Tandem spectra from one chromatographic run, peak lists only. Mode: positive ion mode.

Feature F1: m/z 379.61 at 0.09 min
Peak m/z | 71.16 | 105.14 | 105.39 | 142.36 | 144.99 | 152.94 | 154.54 | 154.80 | 173.54 | 177.75 | 181.06 | 194.44 | 224.29 | 232.31 | 233.31 | 250.33 | 251.34 | 254.13 | 277.17 | 305.17 | 306.17 | 315.16 | 316.16 | 316.20 | 333.19 | 334.19 | 352.63 | 379.58
Abund | 8 | 6 | 3 | 3 | 3 | 3 | 3 | 3 | 11 | 3 | 2 | 2 | 3 | 75 | 14 | 100 | 12 | 10 | 12 | 12 | 5 | 3 | 3 | 3 | 7 | 6 | 3 | 7

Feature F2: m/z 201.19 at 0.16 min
Peak m/z | 57.00 | 60.10 | 73.01 | 91.04 | 95.18 | 114.08 | 116.09 | 123.20 | 132.10 | 133.09 | 134.12 | 150.13 | 155.14 | 156.13 | 160.13 | 173.17 | 178.13 | 178.16 | 201.17 | 201.19
Abund | 3 | 3 | 4 | 2 | 2 | 10 | 16 | 3 | 100 | 4 | 7 | 51 | 3 | 6 | 19 | 8 | 4 | 21 | 2 | 2

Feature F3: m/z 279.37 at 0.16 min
Peak m/z | 57.13 | 81.15 | 85.04 | 95.18 | 109.21 | 113.98 | 118.08 | 131.22 | 145.25 | 149.17 | 172.09 | 173.54 | 198.12 | 201.25 | 216.13 | 216.14 | 216.15 | 219.27 | 219.35 | 220.28 | 234.15 | 238.20 | 247.41 | 256.13 | 279.37 | 279.43 | 279.47 | 279.51
Abund | 3 | 1 | 1 | 2 | 1 | 1 | 2 | 1 | 1 | 14 | 5 | 4 | 3 | 11 | 9 | 1 | 8 | 34 | 1 | 2 | 3 | 1 | 1 | 1 | 100 | 1 | 1 | 1

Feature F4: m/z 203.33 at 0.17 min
Peak m/z | 55.11 | 63.09 | 67.12 | 69.14 | 79.13 | 81.15 | 83.17 | 85.04 | 97.20 | 103.07 | 107.19 | 116.12 | 118.10 | 121.22 | 125.22 | 132.10 | 134.11 | 134.15 | 135.21 | 144.14 | 149.95 | 153.24 | 162.17 | 173.54 | 203.27 | 203.31 | 203.33
Abund | 45 | 6 | 8 | 6 | 7 | 8 | 24 | 100 | 52 | 21 | 20 | 7 | 7 | 6 | 48 | 6 | 21 | 6 | 16 | 43 | 5 | 8 | 48 | 16 | 7 | 11 | 11

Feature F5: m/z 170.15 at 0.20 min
Peak m/z | 55.99 | 89.06 | 92.14 | 93.15 | 97.06 | 112.10 | 115.09 | 129.08 | 138.12 | 147.11 | 147.13 | 170.15 | 170.23 | 170.26 | 170.29
Abund | 31 | 3 | 5 | 5 | 4 | 2 | 100 | 38 | 7 | 22 | 3 | 4 | 2 | 17 | 3

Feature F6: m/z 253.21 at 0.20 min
Peak m/z | 57.13 | 81.15 | 95.18 | 107.19 | 109.21 | 114.08 | 119.20 | 126.14 | 132.10 | 133.23 | 147.26 | 150.13 | 155.14 | 165.25 | 171.08 | 173.54 | 175.29 | 185.11 | 189.11 | 193.28 | 194.12 | 212.13 | 212.15 | 221.34 | 230.16 | 230.18 | 253.19 | 253.39
Abund | 3 | 5 | 4 | 2 | 3 | 3 | 3 | 7 | 40 | 2 | 3 | 12 | 3 | 2 | 18 | 5 | 3 | 5 | 17 | 3 | 42 | 3 | 100 | 3 | 8 | 27 | 2 | 3

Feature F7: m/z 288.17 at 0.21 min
Peak m/z | 181.07 | 209.09 | 227.12 | 229.17 | 237.11 | 250.16 | 255.14 | 265.14 | 278.18 | 283.16
Abund | 6 | 20 | 100 | 3 | 7 | 6 | 23 | 10 | 2 | 30

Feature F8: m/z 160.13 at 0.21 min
Peak m/z | 57.00 | 60.10 | 71.03 | 73.01 | 91.04 | 114.08 | 116.09 | 132.11 | 134.12 | 142.10 | 150.13
Abund | 20 | 8 | 5 | 18 | 12 | 37 | 25 | 100 | 3 | 2 | 21

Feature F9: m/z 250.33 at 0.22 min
Peak m/z | 54.86 | 60.10 | 63.02 | 77.48 | 82.82 | 92.11 | 105.14 | 124.10 | 130.11 | 139.06 | 147.02 | 157.20 | 158.72 | 168.12 | 168.13 | 173.54 | 177.25 | 186.16 | 192.12 | 203.27 | 204.28 | 210.15 | 222.31 | 232.31 | 250.33 | 250.39 | 250.43
Abund | 4 | 5 | 4 | 4 | 4 | 4 | 29 | 31 | 6 | 4 | 4 | 4 | 4 | 5 | 25 | 13 | 8 | 11 | 9 | 9 | 47 | 12 | 5 | 100 | 26 | 9 | 9

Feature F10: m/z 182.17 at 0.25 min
Peak m/z | 56.00 | 57.00 | 57.99 | 73.01 | 95.18 | 97.07 | 99.06 | 100.03 | 112.08 | 113.08 | 114.08 | 117.09 | 118.06 | 118.09 | 118.10 | 118.15 | 126.10 | 131.11 | 132.11 | 136.09 | 140.13 | 141.10 | 141.14 | 141.19 | 142.10 | 182.19 | 182.30 | 182.31
Abund | 21 | 10 | 16 | 7 | 11 | 14 | 23 | 8 | 8 | 55 | 45 | 68 | 22 | 11 | 34 | 11 | 15 | 8 | 12 | 9 | 100 | 22 | 30 | 19 | 9 | 7 | 12 | 18

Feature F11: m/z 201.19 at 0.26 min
Peak m/z | 57.00 | 60.10 | 73.01 | 81.15 | 91.04 | 95.18 | 114.08 | 116.09 | 123.20 | 132.10 | 133.09 | 134.12 | 150.13 | 151.22 | 155.14 | 156.13 | 160.13 | 173.17 | 178.13 | 178.16 | 201.19
Abund | 3 | 4 | 5 | 2 | 2 | 2 | 7 | 18 | 3 | 100 | 3 | 8 | 54 | 2 | 3 | 4 | 19 | 11 | 3 | 23 | 2

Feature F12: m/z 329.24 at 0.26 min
Peak m/z | 99.08 | 173.03 | 191.06 | 209.09 | 219.08 | 227.12 | 237.11 | 247.11 | 255.14 | 265.14 | 266.14 | 283.16 | 288.17
Abund | 4 | 3 | 13 | 58 | 5 | 22 | 32 | 22 | 9 | 100 | 5 | 15 | 3

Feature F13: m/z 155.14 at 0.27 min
Peak m/z | 67.12 | 73.01 | 91.04 | 109.07 | 114.08 | 114.20 | 132.11 | 150.13 | 155.14 | 155.31
Abund | 2 | 93 | 79 | 17 | 100 | 2 | 58 | 5 | 9 | 2

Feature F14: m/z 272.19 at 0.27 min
Peak m/z | 73.03 | 81.15 | 85.04 | 88.51 | 93.48 | 103.07 | 147.05 | 172.62 | 173.54 | 173.55 | 175.07 | 188.07 | 193.10 | 195.29 | 202.78 | 203.10 | 209.09 | 211.13 | 216.14 | 221.10 | 221.12 | 231.12 | 237.35 | 239.15 | 249.12 | 249.15 | 267.18 | 272.40
Abund | 4 | 5 | 66 | 4 | 5 | 12 | 6 | 5 | 7 | 5 | 55 | 4 | 100 | 5 | 4 | 11 | 4 | 23 | 4 | 15 | 35 | 20 | 6 | 9 | 8 | 44 | 11 | 5

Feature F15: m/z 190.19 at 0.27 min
Peak m/z | 65.10 | 91.04 | 108.06 | 121.15 | 121.16 | 126.09 | 131.10 | 132.10 | 134.09 | 149.12 | 149.17 | 167.15 | 167.20 | 173.54 | 190.19 | 190.27 | 190.31
Abund | 4 | 8 | 2 | 13 | 3 | 4 | 6 | 2 | 3 | 21 | 100 | 46 | 2 | 3 | 6 | 3 | 3

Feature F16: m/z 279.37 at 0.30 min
Peak m/z | 57.13 | 81.15 | 95.18 | 107.19 | 109.21 | 118.08 | 131.22 | 149.17 | 149.24 | 173.12 | 173.22 | 173.27 | 173.55 | 197.13 | 201.25 | 201.33 | 216.15 | 219.27 | 219.35 | 234.15 | 238.19 | 279.37 | 279.44 | 279.47 | 279.51
Abund | 2 | 1 | 1 | 2 | 1 | 2 | 1 | 17 | 1 | 1 | 1 | 1 | 3 | 1 | 3 | 1 | 4 | 50 | 1 | 3 | 1 | 100 | 2 | 1 | 2

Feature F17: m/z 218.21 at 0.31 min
Peak m/z | 55.99 | 73.01 | 74.02 | 91.04 | 97.06 | 105.09 | 108.06 | 115.09 | 119.06 | 123.20 | 126.09 | 129.08 | 132.10 | 133.11 | 136.06 | 136.08 | 138.12 | 149.12 | 151.22 | 154.09 | 154.11 | 159.12 | 167.15 | 173.54 | 177.15 | 195.18 | 208.22 | 218.21
Abund | 18 | 2 | 3 | 5 | 6 | 12 | 3 | 100 | 2 | 4 | 2 | 5 | 6 | 21 | 2 | 10 | 8 | 8 | 7 | 4 | 7 | 3 | 14 | 4 | 87 | 70 | 10 | 11

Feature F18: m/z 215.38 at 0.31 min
Peak m/z | 55.11 | 57.09 | 69.14 | 81.15 | 91.14 | 92.99 | 93.16 | 95.18 | 109.21 | 113.09 | 119.20 | 132.10 | 133.11 | 133.11 | 133.23 | 134.06 | 137.23 | 137.27 | 150.13 | 151.26 | 152.09 | 155.14 | 156.15 | 165.25 | 173.17 | 174.18 | 175.15 | 215.34
Abund | 14 | 13 | 18 | 28 | 12 | 18 | 13 | 44 | 22 | 12 | 36 | 100 | 18 | 23 | 20 | 42 | 38 | 12 | 18 | 12 | 46 | 26 | 27 | 26 | 26 | 34 | 26 | 28

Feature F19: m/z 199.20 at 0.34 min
Peak m/z | 55.11 | 69.14 | 71.01 | 74.17 | 83.17 | 93.16 | 95.18 | 100.17 | 107.19 | 112.08 | 114.10 | 115.09 | 116.08 | 121.22 | 130.11 | 132.13 | 135.21 | 139.21 | 148.14 | 158.13 | 158.15 | 158.31 | 167.24 | 171.17 | 173.54 | 176.16 | 181.30 | 199.38
Abund | 12 | 16 | 6 | 84 | 11 | 22 | 11 | 21 | 11 | 10 | 14 | 7 | 7 | 10 | 100 | 9 | 10 | 31 | 61 | 20 | 17 | 21 | 14 | 12 | 11 | 24 | 10 | 29

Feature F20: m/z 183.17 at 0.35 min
Peak m/z | 57.00 | 59.99 | 73.01 | 91.04 | 95.18 | 109.07 | 114.08 | 119.09 | 123.20 | 132.11 | 142.10 | 142.12 | 155.14 | 160.13 | 183.17
Abund | 12 | 2 | 20 | 10 | 2 | 2 | 100 | 12 | 3 | 53 | 12 | 3 | 7 | 18 | 2

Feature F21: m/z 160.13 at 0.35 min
Peak m/z | 57.00 | 60.10 | 71.03 | 73.01 | 89.06 | 91.04 | 114.08 | 116.09 | 132.11 | 134.12 | 142.10 | 150.13 | 155.14 | 160.13 | 160.23
Abund | 18 | 9 | 5 | 17 | 2 | 14 | 32 | 25 | 100 | 4 | 2 | 20 | 2 | 2 | 3

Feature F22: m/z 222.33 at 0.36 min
Peak m/z | 55.00 | 58.12 | 71.01 | 89.04 | 91.14 | 107.19 | 112.08 | 113.08 | 119.17 | 121.22 | 130.11 | 135.18 | 135.25 | 140.10 | 141.10 | 153.15 | 154.13 | 158.13 | 159.13 | 163.20 | 173.54 | 178.30 | 181.17 | 181.30 | 199.18 | 222.33 | 222.37 | 222.41
Abund | 7 | 23 | 7 | 4 | 15 | 4 | 100 | 13 | 21 | 4 | 46 | 18 | 7 | 35 | 9 | 8 | 5 | 62 | 7 | 8 | 10 | 20 | 5 | 55 | 4 | 43 | 9 | 4

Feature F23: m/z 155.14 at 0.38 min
Peak m/z | 73.01 | 81.15 | 91.04 | 95.14 | 109.07 | 114.08 | 114.20 | 132.10 | 150.13 | 155.14 | 155.31
Abund | 93 | 2 | 74 | 2 | 17 | 100 | 5 | 65 | 6 | 8 | 3

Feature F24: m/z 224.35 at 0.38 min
Peak m/z | 57.00 | 73.01 | 79.13 | 91.04 | 93.16 | 98.07 | 114.08 | 121.18 | 132.11 | 142.10 | 156.13 | 160.13 | 165.22 | 178.13 | 201.17 | 224.35
Abund | 9 | 6 | 2 | 4 | 7 | 10 | 100 | 3 | 17 | 56 | 3 | 23 | 5 | 2 | 2 | 11

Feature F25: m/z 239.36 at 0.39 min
Peak m/z | 59.11 | 81.15 | 85.11 | 89.15 | 95.18 | 105.14 | 105.17 | 114.10 | 123.17 | 123.20 | 130.11 | 132.13 | 133.22 | 133.23 | 137.23 | 148.14 | 158.13 | 161.26 | 161.29 | 171.18 | 173.54 | 176.16 | 179.28 | 198.20 | 199.20 | 207.31 | 221.34 | 239.36
Abund | 10 | 14 | 6 | 27 | 15 | 10 | 10 | 26 | 5 | 12 | 100 | 10 | 9 | 13 | 10 | 49 | 60 | 13 | 11 | 13 | 17 | 83 | 26 | 6 | 9 | 10 | 11 | 21

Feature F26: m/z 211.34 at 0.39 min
Peak m/z | 69.14 | 91.14 | 95.14 | 95.18 | 97.06 | 105.17 | 107.19 | 109.17 | 115.09 | 123.20 | 126.10 | 129.08 | 130.11 | 133.23 | 137.23 | 147.11 | 147.18 | 151.23 | 151.26 | 153.15 | 171.08 | 171.18 | 173.54 | 179.28 | 189.11 | 193.31 | 194.12 | 211.34
Abund | 14 | 13 | 17 | 18 | 31 | 19 | 15 | 20 | 90 | 13 | 15 | 100 | 34 | 16 | 17 | 39 | 18 | 18 | 28 | 15 | 23 | 19 | 17 | 23 | 24 | 12 | 31 | 16

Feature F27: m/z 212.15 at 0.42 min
Peak m/z | 81.15 | 89.04 | 107.07 | 120.15 | 130.06 | 130.11 | 132.11 | 138.18 | 148.09 | 148.12 | 148.14 | 148.17 | 150.13 | 152.26 | 153.15 | 161.15 | 166.20 | 169.83 | 171.08 | 171.15 | 171.17 | 173.54 | 189.11 | 189.17 | 189.18 | 194.12 | 212.15 | 212.38
Abund | 4 | 41 | 6 | 5 | 6 | 75 | 10 | 6 | 14 | 5 | 59 | 24 | 6 | 7 | 14 | 7 | 9 | 4 | 5 | 9 | 100 | 11 | 32 | 5 | 5 | 9 | 38 | 7

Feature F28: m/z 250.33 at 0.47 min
Peak m/z | 69.00 | 73.30 | 82.04 | 99.08 | 104.15 | 105.14 | 110.83 | 124.10 | 168.12 | 168.13 | 173.54 | 177.25 | 186.16 | 190.31 | 203.27 | 204.14 | 204.28 | 209.29 | 209.32 | 210.15 | 222.31 | 227.18 | 228.18 | 232.31 | 250.33 | 250.35 | 250.39 | 250.43
Abund | 4 | 5 | 5 | 5 | 5 | 30 | 5 | 28 | 6 | 18 | 18 | 7 | 26 | 7 | 6 | 9 | 40 | 5 | 7 | 9 | 6 | 6 | 15 | 100 | 28 | 5 | 7 | 10

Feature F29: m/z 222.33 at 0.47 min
Peak m/z | 55.00 | 58.12 | 71.01 | 91.14 | 95.18 | 96.07 | 97.07 | 107.19 | 112.08 | 113.08 | 118.16 | 119.17 | 130.11 | 131.11 | 135.18 | 135.25 | 140.10 | 141.10 | 158.13 | 159.13 | 163.20 | 163.27 | 173.54 | 178.30 | 181.30 | 222.33 | 222.37 | 222.41
Abund | 5 | 19 | 4 | 14 | 4 | 6 | 4 | 4 | 100 | 8 | 4 | 21 | 18 | 3 | 15 | 5 | 49 | 11 | 23 | 4 | 9 | 4 | 7 | 13 | 42 | 39 | 8 | 4

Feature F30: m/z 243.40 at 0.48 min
Peak m/z | 55.11 | 55.99 | 69.14 | 83.17 | 93.16 | 95.18 | 97.16 | 105.09 | 107.19 | 115.09 | 121.22 | 133.11 | 135.21 | 135.25 | 136.08 | 136.10 | 149.28 | 153.24 | 153.28 | 173.54 | 177.15 | 181.27 | 182.16 | 195.18 | 205.17 | 218.21 | 223.20 | 231.39
Abund | 12 | 17 | 23 | 12 | 16 | 13 | 11 | 10 | 23 | 98 | 8 | 42 | 8 | 25 | 10 | 14 | 18 | 9 | 11 | 18 | 100 | 8 | 9 | 69 | 34 | 19 | 8 | 24

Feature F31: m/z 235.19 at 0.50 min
Peak m/z | 73.01 | 107.19 | 114.08 | 119.20 | 121.22 | 132.11 | 133.23 | 161.26 | 161.29 | 171.08 | 173.54 | 173.55 | 175.25 | 175.29 | 177.15 | 189.11 | 189.28 | 189.31 | 194.12 | 207.14 | 208.22 | 212.15 | 230.18 | 235.19 | 235.33 | 235.37 | 235.40 | 235.44
Abund | 2 | 3 | 16 | 3 | 3 | 8 | 2 | 3 | 2 | 14 | 3 | 8 | 3 | 5 | 2 | 74 | 2 | 3 | 49 | 4 | 3 | 100 | 2 | 10 | 3 | 5 | 8 | 3

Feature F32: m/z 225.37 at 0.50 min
Peak m/z | 73.01 | 85.04 | 93.16 | 103.07 | 109.21 | 114.08 | 115.08 | 115.08 | 116.12 | 117.09 | 118.10 | 121.10 | 132.11 | 133.11 | 134.15 | 142.10 | 144.14 | 147.26 | 160.13 | 161.13 | 162.13 | 162.17 | 165.25 | 180.20 | 185.21 | 225.35 | 225.37 | 225.42
Abund | 7 | 100 | 7 | 20 | 6 | 58 | 11 | 11 | 6 | 19 | 50 | 9 | 28 | 7 | 10 | 13 | 30 | 7 | 23 | 17 | 18 | 79 | 11 | 17 | 7 | 16 | 6 | 13

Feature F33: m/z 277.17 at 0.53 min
Peak m/z | 111.98 | 114.08 | 164.05 | 171.31 | 173.54 | 173.55 | 174.04 | 182.08 | 187.09 | 189.11 | 189.32 | 192.07 | 198.09 | 210.10 | 212.15 | 213.15 | 214.10 | 215.11 | 216.12 | 217.34 | 236.10 | 242.12 | 254.13 | 259.39 | 277.17 | 277.42 | 277.45 | 277.49
Abund | 4 | 5 | 49 | 4 | 12 | 8 | 23 | 25 | 4 | 5 | 3 | 58 | 5 | 9 | 15 | 9 | 6 | 9 | 7 | 4 | 4 | 5 | 100 | 5 | 25 | 6 | 4 | 6

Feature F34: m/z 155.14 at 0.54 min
Peak m/z | 67.12 | 73.01 | 73.15 | 81.15 | 91.04 | 95.18 | 109.07 | 114.08 | 114.20 | 132.11 | 150.13 | 155.14 | 155.22 | 155.31
Abund | 2 | 97 | 3 | 3 | 82 | 2 | 17 | 100 | 5 | 61 | 6 | 8 | 2 | 4

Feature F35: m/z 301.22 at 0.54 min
Peak m/z | 57.34 | 81.15 | 85.59 | 85.60 | 106.91 | 109.21 | 144.96 | 153.72 | 173.11 | 173.54 | 179.85 | 181.07 | 188.07 | 191.06 | 196.15 | 209.09 | 219.08 | 227.12 | 232.13 | 237.11 | 238.12 | 238.14 | 250.16 | 255.14 | 260.15 | 263.21 | 268.16 | 301.48
Abund | 3 | 4 | 3 | 3 | 3 | 8 | 4 | 3 | 11 | 12 | 4 | 5 | 4 | 18 | 12 | 64 | 15 | 26 | 12 | 100 | 4 | 8 | 7 | 25 | 20 | 4 | 5 | 6

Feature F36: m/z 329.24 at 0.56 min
Peak m/z | 85.04 | 99.08 | 173.54 | 173.55 | 175.07 | 177.05 | 187.05 | 193.10 | 195.08 | 203.10 | 205.08 | 205.09 | 209.09 | 221.12 | 223.10 | 231.12 | 249.11 | 249.15 | 250.13 | 267.14 | 267.16 | 267.18 | 268.16 | 273.17 | 285.17 | 290.18 | 291.18 | 309.21
Abund | 13 | 17 | 6 | 6 | 20 | 17 | 7 | 20 | 9 | 7 | 87 | 16 | 10 | 18 | 16 | 27 | 18 | 81 | 5 | 100 | 5 | 18 | 6 | 4 | 18 | 4 | 5 | 21

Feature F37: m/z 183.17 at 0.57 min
Peak m/z | 57.00 | 73.01 | 91.04 | 95.18 | 114.08 | 119.09 | 123.20 | 132.11 | 142.10 | 142.12 | 155.14 | 160.13
Abund | 13 | 21 | 11 | 2 | 100 | 9 | 5 | 53 | 12 | 3 | 7 | 19

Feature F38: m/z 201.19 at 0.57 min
Peak m/z | 57.00 | 60.10 | 73.01 | 81.15 | 95.18 | 114.08 | 116.09 | 123.20 | 132.10 | 134.12 | 142.10 | 150.13 | 151.23 | 155.14 | 160.13 | 178.13 | 178.16
Abund | 4 | 3 | 3 | 2 | 3 | 10 | 40 | 3 | 100 | 6 | 3 | 18 | 3 | 2 | 30 | 2 | 8

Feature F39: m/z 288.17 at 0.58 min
Peak m/z | 173.54 | 181.07 | 206.13 | 209.09 | 220.09 | 227.12 | 228.12 | 229.17 | 237.11 | 250.16 | 255.14 | 265.14 | 283.16
Abund | 3 | 6 | 2 | 18 | 2 | 100 | 2 | 2 | 7 | 7 | 31 | 14 | 35

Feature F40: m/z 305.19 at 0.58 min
Peak m/z | 131.22 | 146.02 | 161.26 | 164.05 | 173.54 | 174.04 | 182.08 | 191.06 | 192.07 | 198.09 | 209.09 | 224.09 | 227.12 | 236.10 | 237.11 | 241.11 | 247.11 | 254.13 | 255.14 | 259.14 | 264.13 | 265.14 | 273.46 | 277.17 | 282.15 | 283.16 | 305.44 | 305.48
Abund | 4 | 8 | 5 | 34 | 11 | 46 | 4 | 4 | 53 | 4 | 34 | 5 | 11 | 56 | 12 | 13 | 9 | 100 | 4 | 7 | 10 | 30 | 4 | 23 | 9 | 6 | 5 | 6

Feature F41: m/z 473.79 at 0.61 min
Peak m/z | 111.37 | 140.99 | 173.54 | 173.55 | 195.59 | 200.26 | 227.94 | 247.21 | 301.29 | 345.46 | 473.79
Abund | 4 | 4 | 28 | 8 | 4 | 16 | 4 | 4 | 5 | 5 | 100

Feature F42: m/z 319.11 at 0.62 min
Peak m/z | 58.95 | 89.15 | 110.03 | 114.08 | 151.25 | 173.55 | 188.07 | 199.05 | 209.09 | 214.18 | 227.07 | 237.07 | 237.11 | 245.10 | 247.05 | 250.11 | 250.13 | 255.10 | 268.16 | 273.13 | 275.08 | 278.14 | 278.16 | 278.17 | 296.19 | 299.12 | 309.11 | 319.47
Abund | 3 | 4 | 3 | 6 | 3 | 10 | 5 | 18 | 7 | 6 | 35 | 8 | 4 | 24 | 23 | 3 | 14 | 100 | 21 | 45 | 3 | 3 | 8 | 3 | 8 | 6 | 12 | 5

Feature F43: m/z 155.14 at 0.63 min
Peak m/z | 67.12 | 73.01 | 81.15 | 91.04 | 95.14 | 109.07 | 114.08 | 114.20 | 132.11 | 150.13 | 155.14 | 155.31
Abund | 2 | 99 | 2 | 84 | 2 | 20 | 100 | 5 | 61 | 5 | 7 | 4

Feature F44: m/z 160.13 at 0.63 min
Peak m/z | 57.00 | 60.10 | 71.03 | 73.01 | 91.04 | 109.07 | 114.08 | 116.09 | 132.10 | 134.12 | 142.10 | 150.13 | 155.14 | 160.23
Abund | 22 | 8 | 5 | 18 | 14 | 2 | 42 | 24 | 100 | 4 | 3 | 20 | 2 | 2

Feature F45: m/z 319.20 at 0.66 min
Peak m/z | 71.16 | 87.04 | 89.15 | 114.08 | 173.54 | 173.55 | 199.05 | 209.05 | 209.09 | 216.09 | 222.13 | 227.07 | 227.09 | 237.07 | 245.10 | 247.05 | 250.13 | 255.10 | 268.16 | 273.12 | 275.08 | 278.13 | 278.16 | 278.18 | 278.49 | 296.17 | 296.18 | 309.11
Abund | 4 | 4 | 9 | 6 | 8 | 5 | 21 | 4 | 6 | 11 | 4 | 32 | 5 | 5 | 26 | 28 | 18 | 100 | 19 | 44 | 7 | 4 | 16 | 7 | 4 | 5 | 20 | 11

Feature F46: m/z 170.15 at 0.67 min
Peak m/z | 55.11 | 55.99 | 92.14 | 93.15 | 97.06 | 110.18 | 111.15 | 112.19 | 115.09 | 124.24 | 129.08 | 129.15 | 138.12 | 147.11 | 147.13 | 147.18 | 170.23 | 170.27 | 170.29 | 170.32
Abund | 3 | 31 | 3 | 6 | 7 | 2 | 2 | 2 | 100 | 2 | 39 | 2 | 9 | 25 | 3 | 3 | 2 | 19 | 4 | 2

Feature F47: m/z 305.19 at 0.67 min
Peak m/z | 95.18 | 146.02 | 146.17 | 164.05 | 173.54 | 173.55 | 174.04 | 192.07 | 207.08 | 208.09 | 209.09 | 227.12 | 236.10 | 237.11 | 241.11 | 245.40 | 254.13 | 259.14 | 264.13 | 264.18 | 265.14 | 273.46 | 277.17 | 282.15 | 282.18 | 283.16 | 305.44 | 305.48
Abund | 4 | 12 | 9 | 44 | 10 | 6 | 37 | 44 | 6 | 7 | 35 | 12 | 58 | 12 | 8 | 4 | 100 | 8 | 5 | 5 | 32 | 7 | 23 | 11 | 5 | 5 | 5 | 7

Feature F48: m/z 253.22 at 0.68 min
Peak m/z | 67.12 | 69.14 | 81.15 | 95.18 | 99.08 | 119.20 | 126.14 | 132.10 | 133.23 | 150.13 | 171.08 | 173.54 | 185.11 | 189.11 | 193.31 | 194.12 | 197.31 | 212.15 | 221.34 | 221.37 | 230.16 | 230.18 | 235.19 | 253.22 | 253.28 | 253.37 | 253.39 | 253.43
Abund | 5 | 5 | 6 | 9 | 4 | 7 | 15 | 33 | 7 | 23 | 7 | 11 | 7 | 32 | 6 | 28 | 6 | 88 | 6 | 5 | 12 | 100 | 6 | 7 | 5 | 6 | 6 | 7

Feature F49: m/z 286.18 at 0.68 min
Peak m/z | 57.13 | 67.12 | 79.13 | 102.56 | 107.19 | 173.55 | 181.14 | 189.06 | 191.30 | 204.12 | 204.17 | 207.09 | 208.09 | 222.15 | 222.19 | 222.20 | 225.12 | 235.12 | 241.14 | 245.11 | 245.19 | 251.45 | 259.77 | 263.14 | 263.41 | 268.22 | 269.44 | 286.26
Abund | 5 | 4 | 5 | 4 | 5 | 7 | 6 | 12 | 5 | 9 | 6 | 41 | 8 | 100 | 10 | 8 | 22 | 12 | 8 | 7 | 19 | 11 | 5 | 15 | 5 | 5 | 5 | 12

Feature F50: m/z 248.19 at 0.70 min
Peak m/z | 85.04 | 173.55 | 197.13 | 207.12 | 215.16 | 225.15 | 243.18 | 248.19
Abund | 2 | 2 | 16 | 2 | 4 | 100 | 4 | 10

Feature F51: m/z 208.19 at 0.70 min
Peak m/z | 57.02 | 85.04 | 103.07 | 121.10 | 126.11 | 144.14
Abund | 3 | 100 | 21 | 7 | 18 | 15

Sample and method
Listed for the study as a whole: Synechococcus, environmental samples
Instrument: Orbitrap ID-X
Preparation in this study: Solid-phase extraction (PPL) of marine DOM and algal extracts; LC-MS/MS on Orbitrap ID-X, positive mode, data-dependent MS2.
Extract: PPL solid-phase extraction
Method: Orbitrap ID-X, positive mode, MS2
Title: DOM Interlab-LCMS 2021 - lab13
Keywords: DOM, Interlab study
